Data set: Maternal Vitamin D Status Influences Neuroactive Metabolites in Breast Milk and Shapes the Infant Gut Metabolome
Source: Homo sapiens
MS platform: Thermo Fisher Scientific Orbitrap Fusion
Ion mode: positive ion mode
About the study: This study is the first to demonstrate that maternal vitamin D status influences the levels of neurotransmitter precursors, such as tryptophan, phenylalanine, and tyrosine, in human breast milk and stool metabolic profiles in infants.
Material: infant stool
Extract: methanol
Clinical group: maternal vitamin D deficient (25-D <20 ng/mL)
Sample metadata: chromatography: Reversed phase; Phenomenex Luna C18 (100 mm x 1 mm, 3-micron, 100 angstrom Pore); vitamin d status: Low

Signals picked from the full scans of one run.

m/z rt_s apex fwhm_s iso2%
384.2956 924 4.2e4 11 -
492.2773 926 3.4e4 8 -
482.2281 927 3.2e4 17 -
469.3519 928 3.6e4 11 -
415.1861 929 1.1e5 8 -
261.6216 929 4.3e4 8 -
252.6353 929 4.6e4 8 -
260.1767 929 3.8e4 10 -
254.2478 930 1.2e5 8 -
442.3160 930 1.5e5 8 -
410.2898 931 1.8e5 9 -
260.6214 931 3.5e4 9 -
288.2897 932 3.3e4 19 -
400.2076 933 2.9e4 13 -
518.2235 933 1.7e5 9 8
607.3117 933 8.6e4 11 -
416.2463 933 2.7e4 7 24
230.2478 934 4.0e4 8 -
371.3286 935 5.4e4 8 -
464.3002 936 5.2e4 8 -
487.2355 937 4.1e4 10 -
455.3363 937 4.9e4 9 -
469.2250 937 3.6e4 10 -
416.3368 938 6.1e4 8 -
229.0396 938 3.8e4 8 -
179.1067 938 3.3e4 15 -
257.0345 938 1.3e5 8 -
373.1364 939 5.0e4 8 -
327.1127 939 4.0e4 6 -
333.2423 939 3.8e4 9 -
484.2438 940 3.6e4 8 -
139.0206 940 3.4e4 15 -
412.3055 940 1.7e5 8 -
334.2951 940 1.0e5 8 -
400.2440 940 8.6e4 8 -
357.2829 940 6.0e4 8 -
137.0185 940 2.9e4 16 -
425.2894 941 1.4e5 9 -
568.3295 941 8.2e4 9 -
491.2634 941 3.8e4 7 -
328.2306 941 3.0e4 7 -
403.3204 942 3.6e4 9 -
346.2858 943 3.9e4 7 -
385.2331 944 9.5e4 9 -
371.3290 944 5.7e4 7 -
548.3034 945 9.8e4 9 -
460.3264 945 3.6e4 12 -
388.3055 946 1.8e5 8 -
390.2636 946 3.6e4 8 -
603.2804 946 5.5e4 20 -
315.1338 947 7.1e4 9 -
371.3285 947 4.6e4 7 -
436.3053 948 2.9e4 10 -
229.1434 948 2.9e4 9 -
585.3261 949 1.4e5 8 8
304.2304 949 4.3e4 8 -
567.3156 949 3.5e4 8 -
297.1846 949 2.8e4 8 -
273.1846 950 7.2e4 10 -
409.2946 950 7.0e4 9 -
570.3451 950 4.1e4 9 -
173.1648 950 6.8e4 9 -
423.2738 952 4.4e4 10 -
506.2776 952 4.1e4 37 -
316.2845 952 3.7e4 16 -
462.3420 952 1.4e5 9 5
216.1594 952 3.5e4 9 -
280.2634 953 4.4e4 9 -
136.0246 953 3.7e4 7 -
337.2525 955 3.9e4 9 -
504.2397 955 3.3e4 10 -
275.2005 955 2.7e4 9 -
418.2619 955 2.7e4 10 -
317.1495 955 6.1e4 8 -
490.2545 955 3.4e4 31 -
606.3000 955 3.0e4 11 -
465.1888 955 2.8e4 8 -
371.3288 956 6.0e4 19 -
318.3001 956 7.4e4 8 -
503.2322 956 2.7e4 8 -
469.3518 958 1.2e5 8 -
489.2511 958 1.1e5 32 -
456.3396 958 8.5e4 9 -
420.3186 958 8.1e4 10 -
375.2799 958 7.0e4 13 -
437.3257 958 1.6e5 9 -
401.3048 958 9.2e4 9 -
289.1546 958 7.1e4 8 -
472.3627 958 3.5e4 10 -
480.3525 959 3.1e4 9 -
485.2674 959 6.0e4 8 -
542.3503 959 4.5e4 9 -
470.3552 959 4.2e4 8 -
273.1296 960 5.0e4 8 -
272.1294 961 7.1e4 8 -
429.2607 961 2.9e4 8 -
452.3366 961 2.8e4 8 -
286.2740 962 1.1e5 8 -
264.1432 962 3.7e4 9 -
299.3056 962 7.1e4 9 -
424.3054 962 4.1e4 11 -
268.2634 963 4.4e4 8 -
226.1801 964 5.4e4 8 -
353.2475 964 4.5e4 14 -
385.2332 964 4.0e4 8 -
466.1967 964 9.8e4 17 -
484.2073 964 3.7e4 10 -
444.2952 965 8.3e4 14 -
244.1907 965 4.8e4 8 -
313.3212 966 8.3e4 9 -
315.1338 966 6.2e4 11 -
442.3159 966 6.2e4 8 -
502.2179 966 5.1e4 11 -
117.0699 967 8.9e4 10 -
162.1026 967 7.4e4 15 -
403.3204 968 1.2e5 8 -
387.2528 968 7.8e4 10 -
371.3289 968 5.7e4 8 -
320.1889 968 4.6e4 11 -
571.3468 968 2.9e4 10 -
467.2859 968 8.2e4 8 -
538.3368 968 6.6e4 9 -
385.3100 968 6.4e4 8 -
425.2894 968 4.1e4 9 -
409.2946 968 4.0e4 9 -
335.2580 970 5.8e4 9 -
412.3055 970 1.4e5 9 -
607.3117 970 4.1e4 10 -
299.2369 970 3.4e4 9 -
421.3309 970 3.2e4 8 -
403.0923 970 2.8e4 12 -
442.2908 971 9.2e4 8 -
615.3727 971 3.9e4 10 -
597.3622 971 3.1e4 8 -
250.1437 971 1.0e5 8 -
371.3288 972 5.4e4 5 -
369.3476 972 7.5e4 7 -
436.3054 972 3.7e4 7 -
329.3162 973 4.4e4 8 -
465.1890 974 5.0e4 10 -
438.3321 974 3.0e4 8 -
469.3519 975 1.6e5 9 5
414.3212 975 1.4e5 12 -
510.3420 975 5.5e4 8 -
451.3415 975 3.9e4 10 -
606.2997 975 3.3e4 17 -
195.1380 975 3.0e4 14 -
603.2804 975 1.4e5 9 -
330.2460 975 5.2e4 8 -
110.0201 976 4.5e4 157 -
295.2267 976 3.0e4 11 -
605.2961 977 9.3e4 13 -
437.3006 977 3.8e4 10 -
415.3245 977 2.8e4 8 -
270.2791 977 4.4e4 16 -
483.3312 977 3.3e4 10 -
392.2793 978 1.2e5 8 -
221.0743 978 9.8e4 9 -
393.2974 978 5.9e4 160 -
642.3471 978 2.7e4 9 -
217.9566 980 6.6e4 49 -
332.3158 980 9.8e4 10 -
438.3210 981 1.6e5 9 -
139.0753 982 1.9e5 13 -
394.2949 982 5.0e4 15 -
228.2685 982 1.4e5 8 -
437.3258 984 1.3e5 8 -
148.0869 984 3.6e4 14 -
117.0910 984 5.3e4 9 -
401.3048 985 2.9e4 10 -
526.3554 985 1.4e5 8 6
438.3295 985 3.0e4 7 -
344.1890 986 9.8e4 10 -
344.3159 986 5.5e4 8 -
453.3570 986 3.5e4 8 -
139.1117 986 3.5e4 14 -
371.3288 987 6.1e4 28 -
444.3679 987 5.7e4 8 -
494.3470 988 8.2e4 8 -
373.2845 988 2.9e4 3 -
504.2399 989 4.8e4 11 -
521.2427 989 2.9e4 9 -
426.3210 990 1.5e5 10 -
547.2669 990 4.9e4 8 40
265.1511 990 6.9e4 10 -
544.2586 991 9.5e4 10 7
522.3418 991 6.6e4 9 -
549.2375 991 5.2e4 9 -
337.2525 991 5.1e4 11 -
409.2946 991 4.0e4 10 -
509.2189 991 2.9e4 10 -
129.0547 991 7.5e4 19 -
506.2405 991 3.4e4 9 40
300.2994 992 6.0e4 8 -
242.2842 992 7.8e4 8 -
244.6378 992 3.5e4 10 -
373.2883 993 5.7e4 6 -
370.2951 993 1.2e5 8 -
373.2916 993 3.0e4 3 -
252.2685 994 2.9e4 8 -
286.2740 995 7.8e4 10 -
303.1701 995 7.6e4 8 -
302.1623 995 4.6e4 8 -
599.4506 995 1.0e5 7 -
490.4459 995 7.9e4 7 -
351.2377 995 4.2e4 13 -
331.2267 995 3.4e4 8 -
524.3397 995 3.1e4 8 -
440.3366 996 1.0e5 8 -
612.3730 996 5.6e4 9 -
291.0889 996 4.3e4 8 -
208.1907 996 4.0e4 10 -
229.1200 996 3.7e4 9 -
425.2894 997 3.0e4 10 -
368.2644 997 2.7e4 11 -
236.2220 997 1.7e5 12 -
290.0811 997 1.4e5 8 -
359.2580 997 4.7e4 8 -
230.0474 997 3.5e4 8 -
603.2802 998 5.2e4 8 -
601.2646 998 3.3e4 11 -
143.5586 998 3.3e4 7 -
144.5589 998 3.0e4 9 -
356.2615 998 2.8e4 6 -
434.2321 998 2.8e4 7 -
541.3365 998 2.7e4 8 -
301.1545 998 4.3e4 11 -
251.1641 999 3.0e4 10 -
512.2670 1000 1.2e5 33 -
399.3255 1000 2.8e4 11 -
304.2997 1001 9.3e4 7 -
480.3314 1001 5.8e4 8 -
433.3309 1002 5.8e4 10 -
415.3204 1002 4.3e4 9 -
446.3108 1002 4.3e4 9 -
597.4351 1002 3.8e4 7 -
447.3102 1003 7.7e4 13 -
542.2430 1004 1.5e5 9 8
243.6300 1004 7.7e4 10 -
409.3421 1004 6.3e4 9 -
545.2514 1004 3.1e4 8 36
384.3108 1004 3.0e4 20 -
446.3472 1004 2.8e4 10 -
245.1536 1005 3.9e4 7 -
257.2223 1006 3.2e4 8 -
407.2914 1006 3.8e4 2 -
453.3400 1006 3.1e4 10 -
407.2939 1007 6.5e4 8 -
638.3743 1007 4.4e4 8 -
370.2047 1007 1.0e5 9 -
435.2390 1007 5.5e4 9 -
455.7518 1007 3.6e4 7 -
429.2608 1008 1.2e5 11 -
434.2385 1008 1.2e5 8 -
452.3366 1008 9.6e4 11 -
264.1433 1008 6.9e4 11 -
264.1243 1008 6.7e4 11 -
637.3724 1008 6.3e4 8 -
636.8694 1008 4.4e4 8 -
426.2524 1008 3.8e4 9 -
272.6311 1008 3.7e4 9 -
547.2221 1009 8.9e4 10 -
256.1168 1009 3.9e4 10 -
254.1189 1009 3.6e4 11 -
272.1294 1010 1.1e5 10 6
255.1191 1010 1.1e5 10 -
284.2948 1010 8.6e4 9 -
263.1241 1010 4.9e4 10 -
407.2998 1010 3.5e4 4 -
506.1956 1010 3.4e4 9 -
416.3367 1011 1.1e5 10 13
407.2967 1012 5.5e4 8 -
332.2617 1013 6.6e4 8 -
419.2935 1013 3.0e4 9 -
365.3528 1014 7.4e4 9 -
261.1097 1014 5.5e4 8 -
163.0754 1014 7.9e4 20 -
239.1278 1014 7.5e4 10 -
309.1331 1014 6.6e4 8 -
340.2268 1014 4.7e4 10 -
437.3483 1015 5.1e4 8 -
314.3052 1016 1.1e5 14 -
572.3572 1016 4.6e4 8 -
294.6508 1016 4.3e4 8 -
603.2804 1016 4.2e4 14 -
413.1850 1016 3.8e4 9 -
422.2898 1016 2.7e4 9 -
387.2528 1017 7.9e4 11 -
371.3283 1017 4.7e4 16 -
369.2425 1017 2.8e4 9 -
204.9668 1019 3.0e4 60 -
403.2841 1020 3.5e4 9 -
491.3557 1021 4.7e4 8 -
396.3107 1021 4.3e4 10 -
327.3369 1021 2.9e4 9 -
129.0546 1022 8.2e4 46 -
490.3522 1022 1.4e5 8 -
422.3262 1024 9.8e4 11 -
346.2046 1024 9.1e4 13 -
415.3205 1024 3.7e4 10 -
176.9719 1025 5.8e4 213 -
629.3884 1025 6.1e4 10 -
466.3523 1025 5.5e4 9 -
371.3286 1026 5.8e4 17 -
199.9879 1026 4.8e4 212 -
453.2302 1026 4.4e4 28 -
633.2907 1029 4.3e4 9 -
601.2647 1029 1.3e5 9 5
386.3263 1029 8.2e4 11 -
532.3674 1029 6.8e4 9 -
635.3057 1030 6.0e4 9 -
299.1390 1030 3.8e4 27 -
330.3002 1031 5.9e4 9 -
369.2425 1031 2.8e4 9 -
549.2377 1032 7.1e4 11 9
406.2668 1032 6.3e4 10 -
411.3009 1032 9.2e4 9 -
294.6508 1032 6.6e4 9 -
358.2775 1032 6.3e4 7 -
341.3526 1032 6.2e4 9 -
176.1182 1032 6.1e4 18 -
337.2526 1032 3.7e4 10 -
509.2185 1032 3.6e4 9 -
275.1351 1032 3.1e4 10 -
508.2112 1033 3.3e4 11 -
265.1511 1034 5.5e4 9 -
413.3483 1034 7.0e4 9 -
483.3311 1034 4.6e4 12 -
244.6378 1034 2.9e4 10 -
442.3523 1035 1.4e5 10 -
274.1374 1035 6.8e4 10 -
572.3784 1035 4.6e4 11 -
429.2995 1035 4.5e4 15 -
346.3316 1035 3.7e4 9 -
433.2947 1035 3.0e4 8 -
447.3101 1036 1.6e5 12 5
415.2840 1036 7.1e4 10 -
328.3209 1037 3.7e4 9 -
286.3104 1038 1.1e5 10 -
456.3679 1038 1.1e5 9 -
129.0910 1038 3.5e4 9 -
367.2997 1039 8.3e4 9 -
268.6477 1039 3.2e4 9 -
538.2582 1039 2.9e4 9 -
192.1383 1039 1.6e5 8 -
259.6613 1039 3.0e4 8 -
228.1958 1041 1.2e5 16 -
603.2803 1041 4.5e4 9 -
429.2480 1041 4.4e4 8 -
411.3579 1042 1.6e5 8 -
386.3263 1043 9.3e4 9 -
431.3152 1043 7.2e4 18 -
583.2543 1045 1.2e5 9 -
223.9884 1045 4.3e4 49 -
181.1223 1046 1.7e5 9 -
585.2698 1046 3.5e4 9 -
442.3636 1046 3.0e4 9 -
169.9773 1047 1.5e5 343 -
584.2579 1047 4.0e4 9 -
200.9723 1049 3.4e4 366 -
184.9609 1049 3.1e4 213 -
314.3053 1052 1.4e5 10 -
467.3363 1052 5.3e4 8 -
279.0933 1052 5.0e4 7 -
367.3684 1052 4.9e4 10 -
372.2201 1052 4.5e4 9 -
384.2201 1052 8.1e4 8 -
426.3483 1053 3.9e4 9 -
371.3282 1053 6.1e4 6 -
449.3258 1054 3.7e4 16 -
454.3606 1054 4.2e4 5 -
448.3416 1054 3.2e4 9 -
439.3638 1055 1.3e5 8 -
435.3465 1055 2.9e4 9 -
429.2995 1055 3.3e4 10 -
453.3569 1056 1.6e5 9 -
465.3205 1056 8.9e4 10 -
567.3154 1056 6.1e4 8 -
549.3049 1056 5.3e4 9 -
371.3295 1056 4.3e4 4 -
585.3259 1056 1.0e5 8 -
129.0546 1056 6.6e4 2 -
328.3210 1057 1.2e5 8 -
450.3573 1059 8.3e4 9 -
373.2536 1059 7.3e4 8 -
521.2426 1059 6.7e4 15 -
129.0546 1059 6.4e4 2 -
504.2386 1059 3.8e4 14 -
374.2573 1059 3.2e4 3 -
252.6242 1059 3.0e4 15 -
438.2521 1060 8.8e4 11 -
245.1395 1060 8.3e4 12 -
176.1182 1060 6.9e4 10 -
545.2619 1060 5.1e4 15 -
508.2112 1060 4.9e4 14 -
410.2979 1060 4.1e4 10 -
358.2729 1060 3.6e4 11 -
451.3608 1060 3.3e4 8 -
639.8931 1061 1.7e5 10 -
436.2543 1061 1.6e5 11 -
